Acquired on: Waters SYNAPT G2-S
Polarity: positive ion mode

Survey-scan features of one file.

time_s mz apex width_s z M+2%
640 372.708 2.4e3 11 - -
640 472.247 2.1e3 10 - -
640 373.544 7.7e2 10 - -
640 60.074 7.5e2 9 - -
640 503.267 6.9e2 10 - -
640 373.908 6.9e2 8 - -
645 344.318 6.4e2 17 - -
647 410.275 2.0e3 18 - -
647 209.186 1.8e3 9 - -
647 351.198 1.3e3 13 1 -
649 377.174 6.2e2 7 - -
649 184.880 5.5e2 12 - -
651 241.175 1.1e3 7 - -
651 217.102 9.6e2 26 - -
651 182.957 6.9e2 14 - -
652 285.204 6.4e3 7 - -
652 301.179 1.4e3 7 - -
654 337.238 2.4e3 10 1 -
654 191.175 9.3e2 14 - -
654 273.166 6.6e2 21 - -
654 133.058 5.9e2 18 - -
654 219.172 4.9e2 18 - -
657 96.954 2.0e3 48 - -
657 293.209 1.9e3 9 - -
657 353.213 1.3e3 10 - -
657 137.982 9.9e2 55 - -
657 135.111 5.8e2 21 - -
659 386.333 1.2e4 9 1 -
659 113.957 3.1e3 70 - -
659 186.181 2.6e3 15 - -
659 285.096 1.8e3 9 1 -
659 309.186 8.5e2 12 - -
659 167.066 8.4e2 5 - -
659 507.233 5.5e2 10 - -
659 137.958 5.2e2 53 - -
661 337.108 4.1e4 7 1 3
661 149.054 7.8e3 12 - -
661 353.083 4.7e3 6 1 -
661 435.208 2.8e3 11 - -
661 451.184 2.0e3 7 1 -
661 105.026 1.8e3 7 - -
661 341.200 8.1e2 7 - -
661 118.059 7.4e2 12 - -
661 379.226 6.1e2 12 - -
661 200.142 5.8e2 18 - -
661 229.139 5.1e2 28 - -
663 253.140 1.2e3 7 - -
663 395.213 7.8e2 9 - -
663 597.251 7.6e2 12 - -
663 307.189 6.0e2 14 - -
663 100.503 4.8e2 14 - -
665 365.207 6.4e2 12 - -
665 301.077 4.9e2 44 - -
669 839.326 8.7e3 9 1 19
669 818.396 3.6e3 9 1 -
669 97.962 1.6e3 73 - -
669 229.084 1.2e3 10 - -
669 241.882 1.1e3 30 - -
669 783.353 9.9e2 9 - -
669 215.123 7.3e2 30 - -
671 823.351 6.8e3 9 1 11
671 175.128 1.0e3 10 - -
671 359.245 1.0e3 8 - -
671 344.320 5.7e2 8 - -
671 214.250 5.0e2 22 - -
673 430.898 5.8e3 11 - -
673 432.895 4.5e3 11 - -
673 320.922 2.5e3 6 - -
673 428.900 2.4e3 6 - -
673 318.924 1.9e3 11 - -
673 314.344 1.9e3 8 - -
673 354.291 1.7e3 14 - -
673 322.919 1.4e3 6 - -
673 208.950 1.2e3 6 - -
673 243.883 8.1e2 83 - -
673 213.886 6.4e2 14 - -
673 98.978 5.3e2 11 - -
673 115.958 5.1e2 19 - -
675 400.349 2.6e5 6 1 6
675 332.335 5.7e3 7 1 -
675 283.264 1.2e3 12 - -
675 322.183 1.1e3 16 - -
675 99.505 7.9e2 83 - -
675 323.186 5.1e2 14 - -
679 273.110 2.3e3 7 - -
679 149.018 2.2e3 12 - -
679 251.163 1.5e3 11 - -
679 227.200 6.7e2 16 - -
679 211.111 6.3e2 21 - -
682 284.331 3.5e3 7 - -
682 372.352 3.3e3 7 - -
682 241.176 1.0e3 12 - -
684 270.101 6.5e2 11 - -
686 414.366 2.7e5 6 1 -
686 200.197 2.1e3 6 - -
686 313.240 1.9e3 18 - -
686 211.166 6.7e2 13 - -
686 315.197 5.4e2 13 - -
688 326.381 6.4e3 8 1 -
690 327.081 1.8e4 9 1 -
690 349.064 2.1e3 7 - -
690 137.036 5.5e2 25 - -
692 397.169 1.3e3 26 - -
692 239.089 8.7e2 77 - -
692 307.095 7.1e2 7 - -
692 479.287 6.7e2 10 - -
695 296.297 1.0e3 9 - -
695 358.176 6.5e2 33 - -
697 413.145 6.7e2 32 - -
697 301.074 5.1e2 30 - -
698 98.977 4.8e3 7 - -
698 289.155 4.3e3 7 - -
698 155.042 2.7e3 6 - -
698 267.172 2.6e3 6 - -
698 211.106 2.0e3 7 - -
698 284.295 1.2e3 33 - -
698 153.107 8.8e2 20 - -
698 195.170 5.1e2 10 - -
698 181.118 5.0e2 14 - -
700 285.094 6.9e2 24 - -
700 605.370 6.6e2 19 - -
700 229.139 5.0e2 16 - -
702 235.167 7.5e3 9 - -
702 161.091 7.3e3 12 1 -
702 249.183 5.6e3 9 - -
702 133.058 2.0e3 9 - -
702 357.175 1.9e3 35 - -
702 176.115 1.5e3 14 - -
702 177.123 1.3e3 13 - -
702 236.167 8.8e2 13 - -
702 287.198 8.5e2 11 - -
702 263.198 7.3e2 26 - -
702 339.163 7.2e2 30 - -
702 159.112 5.1e2 13 - -
704 430.398 4.7e3 9 - -
704 275.110 2.8e3 7 - -
704 209.150 2.0e3 7 - -
704 360.367 1.5e3 13 - -
704 241.215 1.3e3 9 - -
704 565.370 1.2e3 13 - -
704 587.387 7.9e2 13 - -
704 145.095 7.7e2 11 - -
704 207.171 5.2e2 35 - -
704 543.855 5.1e2 11 - -
707 283.079 1.4e3 21 1 -
707 521.340 1.1e3 11 2 -
707 458.306 6.5e2 15 - -
709 479.282 1.6e3 19 1 -
709 457.303 1.3e3 28 - -
709 980.643 1.2e3 9 - -
709 297.218 9.6e2 17 - -
709 477.313 9.1e2 13 - -
709 105.063 8.6e2 13 - -
709 832.541 8.0e2 8 - -
711 365.141 3.2e4 10 1 3
711 892.582 4.5e3 8 1 14
711 577.223 3.0e3 8 1 -
711 355.228 2.9e3 11 - -
711 561.248 2.8e3 6 - -
711 936.612 2.4e3 11 1 -
711 400.386 1.6e3 6 - -
711 257.190 1.2e3 10 - -
711 556.293 8.5e2 6 - -
711 455.295 6.0e2 8 - -
713 381.116 7.7e3 10 1 -
713 848.553 6.2e3 8 1 -
713 163.070 3.7e3 13 - -
713 325.214 3.6e3 11 1 -
713 105.027 2.5e3 13 - -
713 118.059 1.0e3 10 - -
713 371.191 7.8e2 51 - -
713 495.259 7.5e2 22 - -
713 962.463 7.2e2 13 - -
713 869.484 6.8e2 8 - -
715 804.523 5.8e3 9 1 -
715 978.430 7.5e2 7 1 -
715 787.499 5.2e2 13 - -
715 467.234 5.0e2 19 - -
715 309.205 5.0e2 11 - -
717 505.197 1.2e4 7 1 13
717 489.222 1.1e4 9 1 -
717 395.213 9.8e3 9 1 -
717 760.496 2.9e3 9 - -
717 484.266 2.7e3 9 - -
717 716.463 1.7e3 13 - -
717 199.070 6.1e2 11 - -
721 335.129 7.7e4 7 1 -
721 351.104 2.9e4 7 1 -
721 149.018 1.7e4 7 - -
721 421.241 7.9e3 13 1 -
721 437.216 5.0e3 7 - -
721 299.163 3.2e3 13 - -
721 163.034 2.5e3 7 - -
721 91.048 2.5e3 11 - -
721 225.110 1.3e3 9 - -
721 467.240 8.0e2 28 - -
721 672.435 6.9e2 11 - -
723 313.238 2.7e3 11 - -
723 269.209 2.0e3 6 - -
723 383.285 1.3e3 6 - -
723 329.212 1.3e3 15 - -
723 405.272 1.3e3 11 - -
723 271.154 1.2e3 6 - -
723 377.216 9.6e2 13 - -
723 121.059 5.7e2 10 - -
724 219.172 1.1e3 11 - -
726 388.401 3.0e3 6 - -
726 192.156 8.0e2 8 - -
728 277.214 1.2e3 9 - -
730 301.142 2.2e4 7 - -
730 149.018 9.1e3 9 - -
730 317.118 2.6e3 9 - -
730 121.022 8.6e2 9 - -
730 255.232 6.3e2 14 - -
734 273.185 3.1e3 9 - -
734 453.795 1.1e3 13 - -
734 255.173 6.7e2 20 - -
736 191.139 1.3e3 50 1 -
736 181.117 8.7e2 11 - -
738 791.588 6.2e2 5 - -
738 200.142 5.2e2 43 - -
739 746.555 2.5e3 7 1 -
739 369.356 6.4e2 41 - -
741 658.497 5.4e3 9 1 -
741 702.527 4.0e3 9 1 -
741 378.267 5.0e2 14 - -
743 575.120 9.6e3 9 1 -
743 597.104 6.5e3 9 1 -
743 614.467 6.5e3 9 1 -
743 613.079 5.4e3 9 1 -
743 592.148 4.1e3 9 - -
743 679.425 6.8e2 15 - -
746 570.439 5.7e3 9 1 -
746 766.563 1.5e3 11 - -
746 810.591 1.3e3 9 - -
746 591.369 1.3e3 7 - -
748 526.410 4.8e3 13 - -
748 227.198 3.2e3 14 1 -
748 482.380 2.1e3 5 1 -
748 722.534 1.6e3 10 - -
748 465.356 9.2e2 7 - -
748 668.644 8.4e2 30 - -
748 503.314 7.8e2 6 - -
750 678.503 2.0e3 9 1 -
750 443.306 8.5e2 4 - -
750 459.284 7.6e2 4 - -
750 487.337 7.5e2 6 1 -
750 371.189 6.5e2 17 - -
750 265.251 5.6e2 12 - -
750 427.290 5.2e2 15 - -
751 281.247 5.8e2 12 - -
751 269.248 5.7e2 12 - -
751 399.280 5.4e2 7 - -
752 590.445 2.2e3 10 1 -
752 634.473 1.6e3 14 1 -
754 283.225 2.9e3 7 1 -
754 546.416 2.3e3 8 1 -
754 228.230 1.3e3 10 - -
754 343.229 9.1e2 7 - -
754 229.233 5.3e2 5 - -
755 368.430 4.9e3 8 1 -
755 270.279 2.6e3 8 - -
755 117.064 2.2e3 8 - -
755 327.254 2.0e3 6 - -
755 502.386 1.9e3 8 - -
755 313.216 1.6e3 38 - -
755 315.178 1.1e3 6 - -
755 482.387 6.7e2 10 - -
755 485.360 5.3e2 14 - -
758 331.228 2.1e3 10 - -
758 708.594 1.2e3 13 - -
758 375.256 7.5e2 9 - -
758 291.232 6.6e2 25 - -
758 441.334 6.5e2 20 - -
758 419.286 6.4e2 8 - -
758 463.315 6.2e2 10 - -
758 458.359 6.0e2 17 - -
758 255.210 5.6e2 19 - -
758 719.550 5.0e2 35 - -
760 425.223 1.4e3 5 - -
760 550.447 6.1e2 14 - -
762 148.081 5.4e2 10 - -
762 908.592 5.0e2 9 - -
764 638.631 1.3e3 20 1 -
764 708.588 1.2e3 25 1 -
764 273.221 6.7e2 21 - -
764 614.504 6.2e2 21 - -
764 730.526 5.7e2 15 - -
766 312.328 6.2e2 25 - -
768 309.205 8.2e3 7 - -
768 689.448 5.2e2 11 - -
771 155.124 2.5e3 127 - -
771 165.986 7.9e2 26 - -
771 847.449 7.3e2 7 - -
771 218.151 5.0e2 33 - -
773 301.077 5.0e2 44 - -
775 297.241 4.8e3 13 1 -
775 113.957 1.8e3 55 - -
775 194.136 1.4e3 106 - -
775 140.989 5.9e2 82 - -
775 692.518 5.5e2 38 - -
775 689.560 5.0e2 104 - -
777 251.045 4.2e3 6 - -
777 111.085 3.8e3 130 - -
777 153.108 3.6e3 112 1 -
777 97.962 2.2e3 82 - -
777 228.230 1.5e3 13 - -
777 167.124 1.1e3 98 - -
777 115.958 1.1e3 40 - -
777 114.096 1.0e3 50 - -
777 284.237 5.4e2 98 - -
777 523.485 5.2e2 107 - -
779 139.982 5.6e3 76 - -
779 100.950 3.4e3 76 - -
779 124.958 1.6e3 46 - -
779 311.258 1.4e3 17 - -
779 122.958 1.2e3 51 - -
779 90.500 6.8e2 51 - -
779 839.334 6.4e2 17 - -
779 154.128 6.1e2 52 - -
779 273.167 5.7e2 23 - -
779 551.522 5.4e2 28 - -
779 167.982 4.9e2 40 - -
781 177.109 1.4e3 115 - -
781 144.977 1.1e3 47 - -
781 188.089 9.0e2 86 - -
781 664.538 7.8e2 34 - -
781 419.289 7.2e2 19 - -
781 170.091 7.1e2 78 - -
781 672.551 7.0e2 21 - -
781 457.295 5.7e2 27 - -
781 146.066 5.1e2 100 - -
784 512.430 1.6e3 7 - -
784 180.120 1.5e3 98 - -
784 141.953 1.3e3 61 - -
784 193.104 7.3e2 15 - -
786 363.316 5.4e3 6 - -
786 341.270 4.5e3 11 - -
786 407.345 3.5e3 6 - -
786 385.299 2.9e3 13 - -
786 357.245 2.0e3 11 1 18
786 429.328 1.5e3 6 - -
786 195.120 1.2e3 11 - -
786 140.112 9.2e2 117 - -
786 105.947 8.1e2 72 - -
786 200.089 5.4e2 13 - -
788 99.505 8.8e2 75 - -
788 126.954 8.3e2 23 - -
788 78.992 6.6e2 36 - -
788 87.998 6.4e2 13 - -
788 684.514 5.3e2 11 - -
788 142.092 5.0e2 21 - -
790 98.955 7.5e3 82 - -
790 141.978 2.0e3 85 - -
790 280.097 1.7e3 97 1 -
790 99.962 1.3e3 36 - -
790 606.486 6.6e2 33 - -
790 117.954 5.1e2 59 - -
792 150.097 1.9e3 98 - -
792 181.104 1.2e3 89 - -
792 665.037 7.1e2 13 - -
792 305.248 6.4e2 38 - -
792 599.463 6.3e2 81 - -
792 166.093 5.6e2 96 - -
792 152.076 5.4e2 50 - -
794 269.099 1.5e5 9 1 2
794 241.066 3.9e3 9 - -
794 176.089 1.5e3 36 - -
794 884.710 1.4e3 15 1 -
794 184.030 1.4e3 9 - -
794 213.034 1.2e3 9 - -
794 162.097 7.6e2 87 - -
794 102.948 6.8e2 55 - -
794 229.139 5.9e2 72 - -
798 118.059 9.2e2 13 - -
798 519.350 8.8e2 9 - -
798 664.483 7.0e2 19 - -
798 268.092 5.5e2 9 - -
798 427.314 5.5e2 44 - -
798 717.536 5.4e2 50 - -
798 612.576 5.1e2 15 - -
800 884.700 1.5e3 23 - -
800 152.113 1.2e3 88 - -
800 98.065 6.0e2 118 - -
800 187.093 5.0e2 84 - -
800 490.224 4.8e2 81 - -
802 441.307 2.6e3 69 - -
802 133.057 1.3e3 87 - -
802 173.077 7.3e2 36 - -
802 218.151 6.9e2 89 - -
802 612.526 6.2e2 13 - -
802 730.597 6.2e2 17 1 -
802 312.327 6.0e2 27 - -
802 128.112 5.7e2 96 - -
802 593.364 5.5e2 48 - -
802 206.101 5.1e2 65 - -
802 373.323 5.0e2 11 - -
804 311.258 6.5e3 13 1 -
804 664.560 1.4e3 21 1 -
804 125.085 6.4e2 30 - -
